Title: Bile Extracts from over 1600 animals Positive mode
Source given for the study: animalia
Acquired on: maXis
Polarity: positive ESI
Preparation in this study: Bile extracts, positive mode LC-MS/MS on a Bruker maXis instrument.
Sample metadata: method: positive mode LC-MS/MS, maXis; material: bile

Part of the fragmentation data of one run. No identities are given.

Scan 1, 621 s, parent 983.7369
strong (>30%): 782.5706 983.7335
medium (5-30%): 146.9810 184.0718 578.5038 599.4882 626.5286 723.4985 724.5095 749.4709 750.4979 751.5153 780.5304 782.4276 783.4634 783.5736 808.5535 809.5161 809.5839 810.5798 832.5914 850.5622

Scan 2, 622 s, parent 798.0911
strong (>30%): 184.0728
medium (5-30%): 146.9814 599.4967 625.5123 626.4842 723.4862 724.4611 749.5103 750.5192 782.5584 783.5662 786.5969 787.6060
weak (<5%): 185.0784 577.5085 603.5182 626.5226 724.5021 784.5732 786.4735 788.6054 796.5851

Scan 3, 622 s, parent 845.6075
strong (>30%): 146.9804 279.0861 297.0948 845.6119
medium (5-30%): 184.0708 235.0979 251.0898 261.0782 298.1001 599.5063 625.5153 673.4521 723.4893 733.4752 749.5161 750.5126 782.5701 785.5850 786.5883 808.5701 809.5743 842.6514

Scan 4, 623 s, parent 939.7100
strong (>30%): 146.9798 625.5112 749.5070 808.5724 939.7057
medium (5-30%): 374.1655 603.5261 625.3910 626.5113 750.5007 750.5427 808.4114 809.5633
weak (<5%): 164.9918 246.2377 465.2328 603.4460 782.5413 808.3558 832.5654 876.5708 880.6637

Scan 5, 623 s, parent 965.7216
strong (>30%): 965.7258
weak (<5%): 146.9806 309.2744 577.5117 603.5345 625.5133 626.5229 649.5146 650.4587 749.4607 750.4819 773.5074 774.5146 782.5690 783.5645 808.5825 809.5834 810.5070 810.6007 832.5666 833.5844 834.5915

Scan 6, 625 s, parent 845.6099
strong (>30%): 146.9798 279.0841 297.0962 625.5178 845.6078
medium (5-30%): 184.0751 261.0744 298.1010 577.5175 599.4982 603.5299 626.5216 663.5261 723.4854 733.4782 734.4935 750.5155 780.5642 782.5512 785.5801 808.5560 809.5831

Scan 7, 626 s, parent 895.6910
strong (>30%): 895.6905
medium (5-30%): 146.9809 184.0784 599.5070 603.5443 625.5200 626.5084 649.5231 723.4783 749.4761 750.5104 773.4916 782.5590 783.5770 808.5864 809.5954 832.5433 832.6235
weak (<5%): 121.0901 773.4542 830.5657

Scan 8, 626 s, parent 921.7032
strong (>30%): 921.7047
medium (5-30%): 146.9824 782.5660 783.5640
weak (<5%): 309.2836 577.3911 577.5198 578.5317 599.3848 599.5086 600.5014 625.5203 723.4902 724.4984 725.4943 749.5313 784.5680 788.5314 808.5987 809.5823 832.5547 919.6923

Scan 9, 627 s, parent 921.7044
strong (>30%): 921.7041
medium (5-30%): 146.9817 782.5690 783.5753
weak (<5%): 309.2807 577.5165 578.5422 599.4976 600.5024 601.5034 675.5340 723.4296 723.4910 724.5008 749.5214 782.4708 784.5358 784.5771 799.5291 808.5703 809.6023

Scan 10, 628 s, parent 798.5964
strong (>30%): 184.0736
medium (5-30%): 146.9814 625.5115 723.4720 749.5099 750.5154 782.5705 783.5698 786.5963 787.6145
weak (<5%): 164.9924 185.0750 599.5040 600.4735 600.5071 603.5267 626.5086 724.4968 749.4446 784.5742 796.5768

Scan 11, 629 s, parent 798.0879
strong (>30%): 146.9810 184.0721
medium (5-30%): 185.0754 599.5023 625.5132 626.5154 723.4955 749.5125 750.5103 782.5646 783.5710 786.6008 787.6064 796.5656
weak (<5%): 577.5182 599.4213 600.4973 603.5217 724.5004 751.5311 784.5526 794.5798

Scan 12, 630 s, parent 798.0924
strong (>30%): 184.0712
medium (5-30%): 146.9800 185.0760 599.4986 603.5265 625.5116 626.5201 723.4871 749.5072 750.5092 782.5659 783.5696 786.6016 787.6076
weak (<5%): 577.5093 600.5110 724.5005 782.4366 784.5980 788.6091 796.5699

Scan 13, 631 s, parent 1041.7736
strong (>30%): 808.5826 1041.7815
medium (5-30%): 146.9830 626.5245 650.5276 749.5005 782.5508 808.5169 809.5900 810.6087 833.5809 834.5756 877.5267
weak (<5%): 153.1199 184.0706 603.5224 625.4697 625.5283 651.5137 783.5989 809.4644 810.4966

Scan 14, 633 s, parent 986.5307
strong (>30%): 723.4916 782.5671 783.5797
medium (5-30%): 146.9825 184.0656 599.4895 599.5184 600.4714 723.4339 724.4977 749.5140 783.2469 783.3696 783.5219 784.5670 808.5244 808.5803 832.5746 850.5498 851.5629 983.7333 984.7355

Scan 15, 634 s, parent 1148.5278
strong (>30%): 808.5793 809.5915
medium (5-30%): 146.9788 184.0738 625.5158 749.4728 749.5208 750.5119 782.5535 808.5079 809.5097 810.5373 810.5851 876.5782 877.5804
weak (<5%): 750.4084 808.3249 808.4043 809.4548 833.5734 877.4194 944.5654

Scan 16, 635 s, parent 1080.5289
strong (>30%): 808.5775 809.5801
medium (5-30%): 146.9808 625.5158 749.4957 750.5179 810.5701 876.5789
weak (<5%): 184.0767 226.9476 603.5315 625.4552 626.5333 724.4901 751.4796 751.5372 782.5128 783.5763 809.4025 811.5847 850.5444 877.5878

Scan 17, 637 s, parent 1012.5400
strong (>30%): 808.5760 809.5840
medium (5-30%): 146.9818 603.5336 625.5112 626.5087 749.5077 750.5056 810.5870 876.5648
weak (<5%): 604.5409 749.3596 751.4991 808.3498 809.3832 811.6044 1009.7366 1010.7386 1010.7912

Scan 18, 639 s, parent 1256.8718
strong (>30%): 782.5692 808.5772 809.5928
medium (5-30%): 749.5237 750.4945 780.5236 782.4871 783.4216 783.4656 783.5757 784.5760 807.5620 810.5823 832.5405 832.5805 850.4731 850.5603 851.5325 859.5540 876.5669 877.5188 877.5696

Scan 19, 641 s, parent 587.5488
strong (>30%): 587.5508
weak (<5%): 249.1050

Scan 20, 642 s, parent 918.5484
strong (>30%): 146.9818 723.4921 782.5671 783.5705
medium (5-30%): 577.5151 578.5261 599.5027 600.5096 722.4893 723.3977 723.4376 724.4796 724.5101 749.4798 749.5419 783.4924 784.5605 808.5737
weak (<5%): 599.3906 601.5234 725.4981 809.5840

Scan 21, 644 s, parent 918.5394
strong (>30%): 146.9793 599.5010 723.4824 782.5691 783.5702
medium (5-30%): 577.5160 578.5355 597.4051 600.5128 721.4495 721.4897 723.3538 724.4427 724.4988 724.5653 725.5016 780.5621 782.3822 784.3674 784.5621 808.5820 809.5776

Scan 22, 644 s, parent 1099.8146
strong (>30%): 808.5875 1099.8230
medium (5-30%): 184.0641 723.4781 749.5160 782.5309 782.5775 783.5571 783.5984 808.4390 809.5364 809.5906 832.5453 832.5908 846.4137 850.5580 877.5601

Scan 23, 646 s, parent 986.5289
strong (>30%): 782.5717
medium (5-30%): 146.9545 146.9848 184.0746 577.5127 599.4800 600.4942 625.5413 723.4827 724.4514 724.5092 749.5178 780.5351 782.4437 783.4455 783.5710 784.4772 784.5797 808.5929 809.5533 810.5889 832.5700

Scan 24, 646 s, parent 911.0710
strong (>30%): 808.5798 809.5905
medium (5-30%): 146.9824 625.4644 625.5200 626.5152 723.4754 749.4693 749.5208 750.5078 777.7351 782.5574 784.5699 808.2222 808.4141 808.4871 810.6082 876.5663 878.4855
weak (<5%): 305.9767 802.8078 834.5891

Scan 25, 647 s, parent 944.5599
strong (>30%): 146.9832 625.5182 749.5128 808.5857 809.5903
medium (5-30%): 603.5386 626.5197 750.5126 810.5983
weak (<5%): 164.9873 465.2437 604.5394 627.5334 751.5176 808.3676 809.4114 811.5863 876.5723 877.5955 941.7166 942.7368

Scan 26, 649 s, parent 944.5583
strong (>30%): 146.9827 625.5185 749.5088 808.5867 809.5908
medium (5-30%): 603.5374 626.5190 750.5145 751.5148 810.5925
weak (<5%): 164.9953 465.2344 603.4514 604.5134 604.5523 625.4200 627.5254 808.3480 811.5986 876.5712

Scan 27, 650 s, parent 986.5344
strong (>30%): 146.9805 782.5642 783.5615
medium (5-30%): 146.9438 184.0803 577.5116 599.4078 599.5091 625.5189 723.4798 724.4983 725.4854 749.5032 780.5547 781.5569 782.3977 783.4475 784.5672 808.5516 808.6017 809.5881 810.5793

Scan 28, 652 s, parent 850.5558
strong (>30%): 146.9807 599.4992 723.4922 782.5602 783.5709
medium (5-30%): 441.2325 577.5228 578.5184 600.4549 600.5026 724.4992 725.4971 780.5536 783.4915 784.5732
weak (<5%): 265.2465 467.2596 599.3997 724.3907 780.4961 782.4022 783.4380

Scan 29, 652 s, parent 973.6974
strong (>30%): 146.9791 808.5762 973.7048
medium (5-30%): 305.1014 351.1002 352.1070 369.1348 651.5104 749.5105 750.5083 774.5187 782.5593 783.5181 783.5828 808.4385 809.5699 834.5760 835.5681 835.6236 913.6946 970.7344 971.7429

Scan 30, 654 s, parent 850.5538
strong (>30%): 146.9816 599.4999 600.5021 723.4918 782.5671 783.5729
medium (5-30%): 577.5181 578.5246 600.4617 724.5049 725.5068 780.5458 782.4271 783.5086 784.5698
weak (<5%): 164.9931 467.2650 579.5148 601.4807 721.4817 781.5559 782.3502

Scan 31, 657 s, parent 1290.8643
strong (>30%): 782.5670 808.5779 809.5808
medium (5-30%): 723.5091 749.4307 749.5101 780.5808 782.4669 783.4532 783.5118 783.5767 810.4867 810.5417 810.5912 811.5959 832.5812 850.5378 876.5739 877.4085 877.5623 878.5953 918.5291

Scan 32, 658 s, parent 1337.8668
strong (>30%): 808.5845 809.5950
medium (5-30%): 749.5085 782.5210 782.5791 783.5499 808.4938 809.4821 810.4985 810.5426 810.5937 832.5853 876.5771 877.4481 877.5043 877.5782 877.6281 893.6107 944.5818
weak (<5%): 780.5511 808.4098 945.5820

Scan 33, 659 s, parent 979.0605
strong (>30%): 808.5915 809.5879
medium (5-30%): 146.9849 522.8290 625.5031 749.4733 749.5124 750.5177 782.5640 808.3605 809.4147 809.4570 810.5856 876.5703 877.5569 974.7027 975.6018 975.6887 976.6874
weak (<5%): 184.0744 783.5632 876.5048

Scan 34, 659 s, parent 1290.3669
strong (>30%): 808.5829
medium (5-30%): 723.4719 782.5703 783.5569 784.6097 808.5103 809.4669 809.5854 810.5364 810.6054 850.5514 851.5616 876.5698 877.5289 877.5709 877.6190 878.5681 1012.5717
weak (<5%): 749.4795 783.5052 808.3849 832.5699

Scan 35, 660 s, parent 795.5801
strong (>30%): 146.9825 184.0732 782.5663
medium (5-30%): 599.5027 603.5250 625.5182 626.5160 723.4939 724.4960 749.5040 750.5026 783.5745 786.6010 787.6123
weak (<5%): 185.0774 577.5211 656.5931 657.6016 723.4275 749.4142 751.5229 784.5678

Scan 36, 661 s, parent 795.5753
strong (>30%): 146.9819 184.0726 782.5652
medium (5-30%): 599.4890 625.5155 626.5267 723.4895 724.4847 749.5193 750.5121 783.5728 784.5860 786.6037 787.6068
weak (<5%): 185.0760 577.5252 600.5115 603.5324 656.5986 657.5978 749.3976 788.6222

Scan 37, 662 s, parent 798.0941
strong (>30%): 184.0731
medium (5-30%): 146.9810 185.0739 599.4959 603.5301 625.5180 626.5258 723.4915 724.5137 749.5073 750.5125 751.5206 782.5659 783.5655 784.5797 786.5986 787.6029
weak (<5%): 577.5215 604.5375 611.5095 749.4282 788.6068

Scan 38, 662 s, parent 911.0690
strong (>30%): 808.5844 809.5848
medium (5-30%): 146.9833 625.5209 749.5123 750.5115 782.4972 782.5677 808.3983 810.5970 876.5146 876.5804 877.5872
weak (<5%): 184.0719 603.5404 625.4467 751.5041 783.5306 808.3338 832.6278 908.5168

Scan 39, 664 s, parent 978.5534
strong (>30%): 808.5862 809.5931
medium (5-30%): 625.5284 749.4885 750.5076 782.5645 783.5573 808.4130 810.5861 876.5849 877.5739 974.7162 975.7106
weak (<5%): 465.2459 527.3248 783.5145 810.4794 843.1776 850.5754 876.4818 976.7418

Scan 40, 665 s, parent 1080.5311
strong (>30%): 808.5802 809.5886
medium (5-30%): 146.9805 625.5078 626.5223 749.5079 750.5174 782.5565 809.4893 810.5874 876.5453
weak (<5%): 525.3368 604.5420 749.3431 750.4227 783.5798 808.3595 809.4304 810.5242 877.5237 877.5780

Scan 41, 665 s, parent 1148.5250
strong (>30%): 808.5272 808.5863 809.5869 876.5624
medium (5-30%): 184.0731 749.5127 750.5084 782.5770 784.5618 808.4209 809.4111 810.4306 810.5706 811.5858 850.4912 876.4369 877.5646 878.5873 944.5526 1080.5396
weak (<5%): 805.5579 878.4750

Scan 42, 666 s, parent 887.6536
strong (>30%): 887.6534
medium (5-30%): 146.9800 184.0663 775.5525
weak (<5%): 625.5114 636.4726 663.3945 749.4960 776.5123 776.5655 782.5637

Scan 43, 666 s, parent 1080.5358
strong (>30%): 808.5817 809.5842
medium (5-30%): 146.9780 625.5098 749.5084 750.5011 782.5678 810.5842 876.5687
weak (<5%): 603.5442 625.4244 626.5200 627.5305 749.4069 751.5164 808.3697 809.4313 811.5671 832.5557 944.5250

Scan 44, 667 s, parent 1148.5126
strong (>30%): 808.5818 809.5778
medium (5-30%): 146.9834 184.0683 625.5134 749.5034 750.5151 808.4438 810.5857 876.5629 877.5516
weak (<5%): 751.4814 782.5112 783.5421 804.5481 809.4423 810.6993 811.5727 876.4194 878.5753 944.5569 945.5736

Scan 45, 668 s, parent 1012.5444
strong (>30%): 808.5798 809.5817
medium (5-30%): 146.9820 603.5328 625.5123 626.5140 749.4030 749.5041 750.5095 810.5835 876.5743
weak (<5%): 604.5374 751.5161 806.5753 808.2619 809.4222 811.5932 876.4792 877.5718

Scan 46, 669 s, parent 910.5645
strong (>30%): 808.5802 809.5885
medium (5-30%): 146.9801 226.9412 625.5405 749.5166 750.5051 750.5371 778.5087 782.5672 783.5692 809.3531 810.4503 810.5875 876.5748 877.5716 877.6326

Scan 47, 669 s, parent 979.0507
strong (>30%): 808.5790 809.5803
medium (5-30%): 146.9836 430.9223 625.5278 749.5106 750.5166 780.5369 782.5432 783.5375 808.4382 810.5585 811.5668 876.5672 877.4958 974.7030 975.7032
weak (<5%): 226.9528 626.5256 770.5667 809.4609

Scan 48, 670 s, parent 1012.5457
strong (>30%): 749.5100 808.5811 809.5918
medium (5-30%): 146.9798 603.5326 625.5171 626.5221 750.5146 809.4658 810.5896 876.5690
weak (<5%): 524.3076 604.5358 750.4307 751.4888 808.3435 808.4123 809.4019 810.3988 811.5823 877.5740

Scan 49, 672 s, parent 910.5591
strong (>30%): 808.5845 809.5789
medium (5-30%): 169.0735 184.0719 305.9881 625.4908 749.3818 749.5209 750.5104 782.4880 782.5591 783.5831 808.3517 809.4686 810.5235 810.6061 811.5838 843.6940 876.5416 877.5920

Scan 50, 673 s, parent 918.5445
strong (>30%): 146.9795 599.5034 723.4902 724.4991 782.5700 783.5757
medium (5-30%): 164.9855 184.0795 467.2501 479.3279 577.5085 578.5063 579.5321 600.4901 604.5261 625.5165 723.4113 782.4491 784.4968 784.5799 809.5928
weak (<5%): 599.3749

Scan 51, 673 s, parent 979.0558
strong (>30%): 808.5853 809.5865
medium (5-30%): 749.5115 750.5192 782.5610 808.4059 809.4229 809.4752 810.5630 810.5958 834.5829 876.5518 877.5397 877.5757
weak (<5%): 226.9324 250.1163 749.4409

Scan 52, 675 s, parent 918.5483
strong (>30%): 146.9825 599.5034 723.4912 782.5729 783.5719
medium (5-30%): 146.9544 165.0038 577.5238 578.4937 599.4288 600.5010 625.5008 625.5441 626.5291 721.4859 723.4098 724.5098 749.5132 780.5658 782.3983 783.4762 784.5731

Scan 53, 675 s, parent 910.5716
strong (>30%): 808.5911 809.6003
medium (5-30%): 146.9809 184.0742 567.9507 603.5865 625.5052 749.4945 778.4984 782.5291 782.5742 783.5854 808.4227 808.4760 809.4354 810.5820 834.5943 876.4927 876.5413 876.5935 877.5619
weak (<5%): 751.5445

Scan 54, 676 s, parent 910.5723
strong (>30%): 808.5834 809.5838
medium (5-30%): 226.9534 604.5411 625.5056 626.5230 627.5295 723.5052 749.4683 749.5159 750.5172 782.5879 783.5587 808.4641 808.5060 809.4197 809.4900 810.5291 810.5859 876.5724
weak (<5%): 146.9787 305.9758

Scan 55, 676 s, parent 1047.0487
strong (>30%): 808.5862 809.5835
medium (5-30%): 294.9441 430.9183 749.4750 749.5177 750.5015 780.5016 782.4775 782.5688 809.4352 810.5911 832.5757 876.4518 876.5379 877.5818 944.4274 944.5594
weak (<5%): 877.4914

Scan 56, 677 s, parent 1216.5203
strong (>30%): 808.5883 809.5946
medium (5-30%): 146.9845 184.0733 626.5175 749.5096 773.5250 782.5675 809.4592 810.5856 811.5948 832.5789 833.6058 834.6055 876.5759 877.5772
weak (<5%): 749.3372 750.4778 750.5215 808.3949 832.4821 876.5089

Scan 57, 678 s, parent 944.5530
strong (>30%): 146.9812 625.5118 749.5010 808.5770 809.5846
medium (5-30%): 603.5349 604.5367 626.5176 750.5118 751.5062 810.5822
weak (<5%): 465.2372 627.5160 750.3854 808.3806 809.4442 811.5922

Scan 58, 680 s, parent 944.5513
strong (>30%): 146.9809 625.5125 749.5065 808.5784 809.5826
medium (5-30%): 603.5259 626.5155 749.4194 750.5087 810.5873
weak (<5%): 164.9924 506.3549 603.4654 604.5135 604.5417 625.4192 627.5115 749.3668 751.5056 811.5486 811.5970 876.5690

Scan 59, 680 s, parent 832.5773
strong (>30%): 146.9811 649.5167 650.5169 773.5027 832.5720
medium (5-30%): 164.9873 184.0705 203.1811 341.3064 489.2136 627.5270 628.5178 629.5440 649.3993 651.5091 652.5311 774.5127 775.5195 782.5617
weak (<5%): 95.0879 147.9856 651.4488

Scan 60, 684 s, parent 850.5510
strong (>30%): 146.9831 599.5011 723.4935 782.5657 783.5742
medium (5-30%): 164.9946 467.2506 577.5176 578.5189 597.4761 600.4965 723.3949 724.4943 725.5043 782.3740 782.4455 784.5739
weak (<5%): 721.4764 723.3258 780.5518 781.5611 783.3865

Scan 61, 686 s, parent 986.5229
strong (>30%): 146.9833 782.5645 783.5695
medium (5-30%): 147.9856 165.1706 184.0777 577.5123 599.4459 599.4974 625.4980 723.4819 724.4888 749.4474 749.4978 782.4323 784.5307 784.6029 787.5044 808.5516 808.5900 809.5839 850.5547

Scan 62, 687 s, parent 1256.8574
strong (>30%): 782.5580 808.5842 809.5744
medium (5-30%): 723.5239 749.5090 778.5231 779.5489 780.5868 783.5294 783.5716 784.5643 809.5096 810.5802 850.5226 850.5728 876.5644 877.5555 878.6044
weak (<5%): 783.3718 833.5766

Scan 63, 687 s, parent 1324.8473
strong (>30%): 782.5674 808.5859 809.5808
medium (5-30%): 749.4908 782.4918 783.5434 783.5754 808.4597 809.3545 809.5014 810.5829 832.5794 850.4656 850.5535 851.4649 851.5570 867.0596 876.5365 877.5782 945.5416 987.5616
weak (<5%): 852.5404
